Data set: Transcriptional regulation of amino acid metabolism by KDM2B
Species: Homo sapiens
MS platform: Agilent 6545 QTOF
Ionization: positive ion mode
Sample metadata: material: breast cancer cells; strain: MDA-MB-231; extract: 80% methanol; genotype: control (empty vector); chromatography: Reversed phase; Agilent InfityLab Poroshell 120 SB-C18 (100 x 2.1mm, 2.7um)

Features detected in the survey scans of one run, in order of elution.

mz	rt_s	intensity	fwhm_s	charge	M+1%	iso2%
298.2731	1059	1.7e5	4	-	-	-
583.5954	1060	4.0e5	23	-	-	-
493.4065	1060	3.6e5	45	-	-	-
348.2737	1060	2.1e5	8	-	-	-
480.3068	1060	2.0e5	3	-	-	-
465.3757	1061	1.1e6	47	1	22	-
571.5290	1061	9.1e5	22	-	-	-
567.4971	1061	5.6e5	21	-	-	-
441.2968	1061	5.1e5	43	1	23	-
327.2993	1061	4.4e5	3	-	-	-
251.0458	1061	3.8e5	11	-	-	-
522.4361	1061	2.7e5	6	1	50	-
172.9873	1061	1.7e5	10	-	-	-
438.3772	1061	1.3e6	10	-	-	-
287.2355	1061	2.0e5	6	-	-	-
237.0781	1061	1.7e5	57	-	-	-
293.1736	1062	1.8e5	27	-	-	-
492.3227	1063	1.2e6	7	-	-	-
300.2888	1063	5.3e5	6	1	26	-
520.3532	1063	4.1e5	8	1	32	-
549.4896	1063	1.9e5	57	-	-	-
306.2988	1063	1.6e5	12	-	-	-
117.0909	1064	2.1e5	39	-	-	-
220.1818	1064	1.8e5	52	-	-	-
582.5921	1065	9.6e5	26	-	-	-
597.4554	1065	4.7e5	9	-	-	-
127.0724	1065	1.7e5	70	-	-	-
702.5340	1065	8.8e5	9	1	38	-
493.3254	1065	3.4e5	8	-	-	-
381.3826	1065	3.0e5	6	-	-	-
394.3515	1066	8.5e5	10	1	25	-
391.2018	1066	8.2e5	6	1	24	-
746.5604	1066	4.5e5	9	1	45	-
641.4830	1066	2.7e5	10	1	41	-
790.5885	1066	2.6e5	9	-	-	-
377.3252	1066	1.9e5	8	-	-	-
562.5029	1066	1.9e5	57	-	-	-
439.3804	1067	3.5e5	10	-	-	-
403.3514	1067	1.8e5	7	-	-	-
309.2887	1068	5.6e5	13	-	-	-
86.0968	1068	4.3e5	367	-	-	-
90.0552	1068	1.6e5	10	-	-	-
200.1637	1068	8.7e5	5	1	10	-
311.2935	1068	1.7e5	14	-	-	-
553.4291	1069	5.1e5	10	1	32	-
251.2365	1069	4.1e5	6	-	-	-
346.2940	1069	3.5e5	11	-	-	-
510.5064	1069	2.7e5	17	-	-	-
417.2985	1069	1.8e5	22	-	-	-
452.4277	1069	1.7e5	50	-	-	-
632.4981	1069	1.6e5	28	-	-	-
348.2736	1070	3.4e5	3	-	-	-
391.2826	1070	5.0e5	38	-	-	-
786.5981	1070	3.4e5	66	-	-	-
578.4130	1070	2.6e5	7	1	43	-
375.3088	1070	2.4e5	3	-	-	-
564.3973	1070	2.2e5	6	-	-	-
477.2913	1071	1.6e6	7	-	-	-
509.5042	1071	9.0e5	14	-	-	-
550.3799	1071	5.9e5	7	1	43	-
509.3187	1071	5.6e5	6	1	26	-
498.4691	1071	1.6e5	53	-	-	-
444.4215	1072	1.5e6	84	-	-	-
344.2245	1072	7.5e5	13	1	22	-
130.0497	1072	4.3e5	4	-	-	-
258.2783	1072	3.4e5	112	-	-	-
458.4380	1072	2.6e5	68	-	-	-
269.2467	1072	2.6e5	12	-	-	-
314.2761	1072	1.9e5	7	-	-	-
638.6539	1072	1.7e5	21	-	-	-
468.4573	1072	4.3e5	35	1	42	-
301.3205	1072	3.2e5	4	-	-	-
442.4419	1073	1.3e6	53	1	36	-
454.4425	1073	7.9e5	64	-	-	-
610.6226	1073	7.7e5	36	1	37	10
90.0553	1073	1.6e5	5	-	-	-
481.4731	1073	1.6e5	8	-	-	-
316.2832	1074	1.0e6	4	1	18	-
760.5833	1074	6.8e5	49	1	45	-
606.4757	1074	5.0e5	67	-	-	-
810.7907	1074	4.5e5	43	-	-	-
330.2991	1074	2.9e5	11	-	-	-
410.3885	1074	2.9e5	52	-	-	-
299.2575	1074	1.5e6	4	-	-	-
470.4747	1074	8.2e5	42	-	-	-
354.3356	1074	7.6e5	5	1	29	-
349.2574	1074	6.4e5	29	-	-	-
242.2109	1074	5.5e5	59	-	-	-
300.2888	1074	4.5e5	5	-	-	-
677.5377	1074	1.9e5	43	1	56	-
372.3731	1074	1.8e5	50	-	-	-
399.3464	1074	1.8e5	28	-	-	-
321.2393	1074	1.8e5	3	-	-	-
371.3695	1077	6.7e5	50	-	-	-
448.3486	1077	4.7e5	71	-	-	-
425.3802	1077	4.3e5	73	-	-	-
353.3401	1077	4.1e5	5	-	-	-
370.3669	1077	3.4e5	7	-	-	-
403.3514	1078	3.8e5	5	1	32	-
406.3030	1078	1.8e5	8	-	-	-
216.1590	1079	7.0e5	5	1	11	-
435.3366	1079	3.5e5	34	-	-	-
215.1633	1079	2.7e5	5	-	-	-
136.1117	1079	2.3e5	6	-	-	-
730.4501	1080	3.9e5	5	1	48	-
492.4043	1081	8.0e5	16	1	36	-
383.3505	1081	4.1e5	3	-	-	-
471.4778	1081	3.2e5	32	-	-	-
400.3778	1081	2.7e5	9	-	-	-
386.3040	1081	7.5e5	4	-	-	-
199.0104	1081	6.5e5	194	-	-	-
520.4353	1081	2.0e5	19	1	39	-
476.4125	1082	1.3e6	57	-	-	-
545.4771	1082	9.6e5	51	1	40	-
116.1433	1082	9.5e5	128	-	-	-
706.6015	1082	8.4e5	45	-	-	-
536.1646	1082	4.7e5	8	1	48	32
667.5344	1082	4.7e5	65	1	47	-
506.4203	1082	4.5e5	43	-	-	-
586.3981	1082	3.7e5	78	-	-	-
398.2401	1082	1.7e5	8	-	-	-
478.3887	1083	1.1e6	43	-	-	-
441.4111	1083	1.1e6	63	-	-	-
239.2363	1083	5.2e5	5	-	-	-
376.3417	1083	5.1e5	6	1	21	-
445.4252	1083	5.0e5	82	-	-	-
374.3054	1083	5.0e5	4	-	-	-
324.3250	1083	4.6e5	6	-	-	-
903.8215	1083	4.3e5	49	-	-	-
600.4124	1083	3.8e5	58	1	48	-
561.4951	1083	3.8e5	48	-	-	-
673.5649	1083	3.8e5	44	-	-	-
599.5238	1083	3.3e5	53	1	52	-
980.7956	1083	2.9e5	40	-	-	-
705.5855	1083	2.6e5	38	-	-	-
914.8182	1083	2.2e5	29	-	-	-
437.2235	1083	1.8e5	11	-	-	-
484.4535	1083	1.6e5	54	-	-	-
527.4664	1084	1.3e6	51	1	45	11
436.4316	1084	9.2e5	59	-	-	-
431.2081	1084	3.3e5	4	-	-	-
275.1634	1084	1.8e5	13	-	-	-
645.5110	1084	1.7e5	43	-	-	-
90.0916	1084	1.6e5	25	-	-	-
509.3732	1084	6.8e5	6	1	36	-
572.5319	1084	5.9e5	46	-	-	-
522.4364	1084	3.9e5	31	-	-	-
205.1614	1084	3.2e5	58	-	-	-
929.8384	1084	3.0e5	42	-	-	-
710.5963	1084	1.9e5	41	-	-	-
229.0550	1084	1.8e5	43	-	-	-
414.4295	1085	2.7e5	4	-	-	-
270.2783	1085	2.4e5	6	-	-	-
173.0282	1085	2.3e5	16	-	-	-
90.0553	1086	1.7e5	20	-	-	-
482.3692	1086	1.6e5	17	-	-	-
571.5291	1086	1.3e6	32	-	-	-
588.5564	1086	1.3e6	74	-	-	-
408.3671	1086	6.0e5	13	-	-	-
256.2262	1086	4.9e5	3	-	-	-
707.6045	1086	4.5e5	50	-	-	-
709.5985	1086	3.6e5	37	-	-	-
862.7527	1086	3.4e5	50	-	-	-
413.4082	1086	2.3e5	50	-	-	-
525.4878	1086	2.2e5	47	-	-	-
550.4824	1086	1.6e5	54	-	-	-
452.3935	1087	1.1e6	13	1	28	-
477.4154	1087	4.5e5	47	-	-	-
385.3481	1087	4.2e5	66	-	-	-
628.1946	1087	2.9e5	5	1	61	39
631.4957	1087	2.8e5	49	-	-	-
286.2732	1087	1.7e5	5	-	-	-
479.3922	1088	5.2e5	30	1	25	-
332.2505	1088	4.4e5	17	-	-	-
315.3065	1088	3.9e5	50	-	-	-
94.0653	1088	3.0e5	236	-	-	-
231.2132	1088	2.6e5	45	-	-	-
269.2467	1088	2.5e5	8	-	-	-
340.3475	1088	1.6e5	7	-	-	-
584.4708	1089	1.4e6	7	-	-	-
405.2988	1089	6.0e5	28	-	-	-
628.4969	1090	7.5e5	6	1	43	-
902.8172	1090	6.7e5	52	-	-	-
354.3356	1090	5.8e5	5	1	27	-
401.3806	1090	5.6e5	51	-	-	-
928.8345	1090	4.0e5	43	-	-	-
508.4205	1090	3.9e5	73	-	-	-
361.3122	1090	3.6e5	84	-	-	-
437.4347	1090	3.3e5	62	-	-	-
523.4200	1090	2.6e5	10	-	-	-
547.4723	1090	1.7e5	37	-	-	-
589.5586	1090	5.2e5	61	-	-	-
548.4867	1090	4.3e5	67	-	-	-
811.7934	1090	3.1e5	44	-	-	-
687.5579	1090	2.2e5	44	-	-	-
716.5518	1090	2.1e5	7	-	-	-
981.7979	1090	1.9e5	47	-	-	-
511.4708	1090	1.8e5	52	-	-	-
439.2025	1090	1.7e5	3	-	-	-
744.7066	1090	1.7e5	49	-	-	-
666.5336	1091	8.6e5	65	-	-	-
567.4973	1091	6.2e5	15	1	51	-
863.7523	1091	2.6e5	44	-	-	-
551.5511	1091	2.1e5	23	1	40	-
751.5012	1091	1.9e5	49	-	-	-
172.9872	1091	1.9e5	5	-	-	-
333.2433	1091	1.8e5	17	-	-	-
406.3030	1091	1.7e5	13	-	-	-
708.5951	1092	6.6e5	36	-	-	-
638.5350	1092	4.3e5	48	1	52	21
734.6326	1092	2.5e5	35	-	-	-
607.4770	1092	2.0e5	71	-	-	-
689.5734	1092	1.7e5	45	-	-	-
672.5640	1093	1.0e6	44	-	-	-
409.3846	1093	8.5e5	90	-	-	-
349.2574	1093	6.4e5	17	-	-	-
467.4628	1093	3.0e5	54	-	-	-
504.4427	1093	2.6e5	45	-	-	-
904.8210	1093	2.4e5	49	-	-	-
593.4413	1093	1.7e5	8	2	77	-
630.5650	1093	1.6e5	35	-	-	-
318.2989	1093	2.8e5	6	-	-	-
136.1117	1094	2.2e5	6	-	-	-
388.3411	1094	2.0e5	8	-	-	-
483.3470	1095	2.2e5	6	1	42	-
456.4664	1095	7.1e5	21	-	-	-
123.0469	1095	5.7e5	65	-	-	-
442.4134	1095	2.9e5	9	-	-	-
369.3507	1095	2.6e5	12	-	-	-
680.5474	1095	1.8e5	11	1	50	-
256.2626	1096	3.9e5	12	-	-	-
658.5244	1096	3.4e5	12	-	-	-
550.6278	1096	2.1e5	10	-	-	-
412.2495	1096	1.6e5	8	-	-	-
459.3002	1097	3.8e5	6	1	25	-
489.3126	1097	2.4e5	6	-	-	-
403.2500	1098	9.0e5	8	1	22	-
401.2567	1098	2.8e5	8	-	-	-
355.2511	1098	2.5e5	8	-	-	-
659.5270	1098	2.0e5	10	-	-	-
369.2298	1098	1.8e5	8	-	-	-
461.3610	1100	2.4e5	38	-	-	-
593.5959	1100	5.9e5	22	1	40	-
169.0854	1100	2.0e5	65	-	-	-
297.2775	1101	4.8e5	6	1	23	-
134.0351	1101	2.1e5	107	-	-	-
270.2782	1102	4.8e5	4	-	-	-
283.2625	1102	1.1e6	6	1	20	-
328.3196	1102	2.4e5	6	-	-	-
172.9872	1102	2.0e5	6	-	-	-
300.2888	1103	3.1e5	6	-	-	-
547.3977	1105	4.1e5	16	-	-	-
308.2939	1107	3.9e5	6	1	22	-
532.4389	1107	2.7e5	17	-	-	-
452.3934	1108	2.2e5	6	1	34	-
120.9792	1109	1.1e6	193	-	-	-
83.0607	1109	1.7e5	42	-	-	-
278.9694	1109	1.6e5	24	-	-	-
246.9432	1110	1.9e5	26	-	-	-
374.3255	1112	4.0e5	7	1	31	-
213.1840	1112	2.7e5	8	-	-	-
190.0379	1112	2.2e5	33	-	-	-
158.0121	1113	1.5e6	35	-	-	-
125.9860	1113	5.5e5	35	-	-	-
121.9871	1113	3.5e5	243	-	-	-
153.0048	1115	5.3e5	47	-	-	-
177.0065	1116	8.1e5	35	-	-	-
150.0150	1116	6.1e5	40	-	-	-
138.9829	1116	2.4e5	22	-	-	-
103.0068	1116	5.7e5	34	-	-	-
90.0553	1116	1.6e5	13	-	-	-
84.9601	1119	7.5e5	44	-	-	-
117.1021	1119	2.5e5	20	-	-	-
144.9803	1119	2.2e5	31	-	-	-
279.1581	1121	2.0e5	24	-	-	-
172.9782	1123	7.7e5	24	-	-	-
294.9412	1123	3.1e5	40	-	-	-
168.9797	1124	7.7e5	224	-	-	-
262.9150	1124	3.3e5	52	-	-	-
174.9749	1125	4.3e5	28	-	-	-
195.0173	1125	2.0e5	75	-	-	-
112.9997	1125	1.8e5	51	-	-	-
131.9611	1126	3.9e5	78	-	-	-
130.9873	1127	3.5e5	203	-	-	-
129.1384	1130	1.8e5	20	-	-	-
104.0755	1131	3.3e5	7	-	-	-
141.0498	1131	2.9e5	28	-	-	-
131.1539	1132	9.2e5	24	-	-	-
171.9784	1132	3.4e5	25	-	-	-
128.9794	1132	2.6e5	30	-	-	-
218.1645	1132	2.3e5	34	-	-	-
89.1158	1132	2.0e5	6	-	-	-
126.9813	1134	5.2e5	33	-	-	-
186.9811	1135	2.6e5	276	-	-	-
143.1539	1136	4.1e5	27	-	-	-
398.8777	1137	1.9e5	21	2	50	-
139.0540	1138	3.9e5	34	-	-	-
161.9973	1138	1.8e5	9	-	-	-
141.9581	1138	1.2e6	93	-	-	-
197.0099	1139	1.1e6	270	-	-	-
399.1289	1140	1.9e5	19	2	29	-
192.0080	1141	8.0e5	44	-	-	-
160.9895	1141	5.1e5	49	-	-	-
193.1692	1141	1.8e5	33	-	-	-
154.9553	1142	1.0e6	67	-	-	-
205.9871	1142	8.4e5	60	-	-	-
127.9790	1142	8.0e5	81	-	-	-
165.9874	1143	6.7e5	69	-	-	-
146.9735	1143	1.7e5	46	-	-	-
177.1378	1144	9.0e5	32	-	-	-
145.1694	1144	3.2e5	33	-	-	-
152.0083	1145	2.6e5	57	-	-	-
239.9918	1145	2.0e5	49	-	-	-
98.9844	1145	1.4e6	76	-	-	-
130.9625	1145	3.2e5	23	-	-	-
117.1385	1146	3.8e5	22	-	-	-
295.9272	1146	3.2e5	41	-	-	-
191.1535	1147	1.5e6	31	1	14	-
162.9886	1147	1.2e6	64	-	-	-
100.1122	1147	6.7e5	12	-	-	-
310.9136	1147	3.6e5	37	-	-	-
153.0333	1147	2.7e5	51	-	-	-
278.8875	1147	2.6e5	44	-	-	-
156.9522	1147	3.3e5	62	-	-	-
171.9890	1149	2.4e5	10	-	-	-
125.0388	1150	4.1e5	84	-	-	-
213.1590	1151	1.6e5	70	-	-	-
136.0615	1155	3.5e5	158	-	-	-
182.9845	1156	2.0e5	11	-	-	-
592.9398	1156	1.6e5	45	-	-	-
232.1798	1157	1.1e6	35	-	-	-
90.0916	1157	2.9e5	100	-	-	-
182.0229	1159	9.5e5	33	-	-	-
194.1171	1159	3.9e5	71	-	-	-
145.9894	1160	2.5e5	156	-	-	-
294.9192	1166	8.5e5	49	-	-	-
119.9866	1167	2.4e5	72	-	-	-
194.0070	1170	6.4e5	64	-	-	-
205.0025	1170	4.2e5	110	-	-	-
149.9971	1172	3.5e5	52	-	-	-
130.9874	1173	2.7e5	75	-	-	-
309.9061	1175	2.5e5	56	-	-	-
185.9735	1177	5.2e5	68	-	-	-
272.9165	1177	1.8e5	47	-	-	-
187.9704	1178	1.8e5	65	-	-	-
172.0319	1180	5.2e5	63	-	-	-
197.0056	1182	3.4e5	30	-	-	-
171.0331	1183	5.8e5	59	-	-	-
161.9808	1183	5.6e5	137	-	-	-
280.9035	1186	2.4e5	88	-	-	-
308.8982	1189	2.9e5	83	-	-	-
168.0073	1189	2.9e5	62	-	-	-
271.9082	1195	1.7e5	81	-	-	-
158.0960	1228	1.6e5	21	-	-	-
90.0553	1230	2.3e5	8	-	-	-
145.0492	1249	2.7e5	91	-	-	-
144.9970	1265	2.5e5	6	-	-	-
182.9844	1267	1.7e5	237	-	-	-
145.0492	1270	2.2e5	4	-	-	-
184.9852	1280	3.1e5	271	-	-	-
162.9911	1285	1.8e5	26	-	-	-
113.9637	1304	1.9e5	5	-	-	-
162.9911	1308	1.7e5	6	-	-	-
437.4358	1316	2.1e5	238	-	-	-
104.0707	1319	2.4e5	13	-	-	-
436.4315	1322	6.5e5	244	-	-	-
104.0707	1339	2.5e5	4	-	-	-
90.0553	1342	2.9e5	459	-	-	-
104.0707	1359	2.3e5	17	-	-	-
104.1071	1370	5.2e5	22	-	-	-
104.1072	1385	3.8e5	14	-	-	-
104.0707	1398	2.4e5	4	-	-	-
148.9757	1403	2.3e5	4	-	-	-
104.1072	1403	3.0e5	26	-	-	-
148.9757	1410	2.2e5	7	-	-	-
136.9529	1426	3.5e5	9	-	-	-
104.0707	1429	2.3e5	8	-	-	-
148.9757	1429	2.1e5	7	-	-	-
149.0119	1437	2.4e5	9	-	-	-
136.9529	1449	3.6e5	13	-	-	-
148.9757	1458	2.2e5	24	-	-	-
136.9529	1461	3.6e5	7	-	-	-
104.1072	1461	2.9e5	24	-	-	-
136.9892	1464	3.7e5	11	-	-	-
136.0616	1464	3.2e5	456	-	-	-
149.0119	1474	2.3e5	9	-	-	-
148.9757	1479	2.3e5	30	-	-	-
149.0119	1517	2.2e5	7	-	-	-
148.9757	1526	2.3e5	29	-	-	-
104.0707	1545	2.0e5	12	-	-	-
148.9757	1577	2.4e5	56	-	-	-
98.9844	1582	2.1e5	47	-	-	-
90.0916	1597	2.1e5	7	-	-	-
99.0442	1597	1.9e5	5	-	-	-
104.1072	1622	4.6e5	167	-	-	-
98.9844	1622	2.1e5	28	-	-	-
99.0442	1640	1.9e5	14	-	-	-
98.9844	1642	2.0e5	13	-	-	-
99.0442	1661	1.8e5	18	-	-	-
148.9757	1673	2.3e5	89	-	-	-
149.0119	1683	2.1e5	5	-	-	-
99.0442	1683	1.9e5	6	-	-	-
136.0213	1694	3.0e5	6	-	-	-
136.0615	1708	2.9e5	69	-	-	-
98.9844	1711	1.9e5	48	-	-	-
90.0916	1722	2.1e5	8	-	-	-
99.0442	1731	1.7e5	9	-	-	-
90.0553	1743	2.3e5	64	-	-	-
99.0442	1744	1.8e5	11	-	-	-
136.0213	1768	3.9e5	16	-	-	-
158.0960	1768	3.6e5	17	-	-	-
90.0916	1787	2.1e5	4	-	-	-
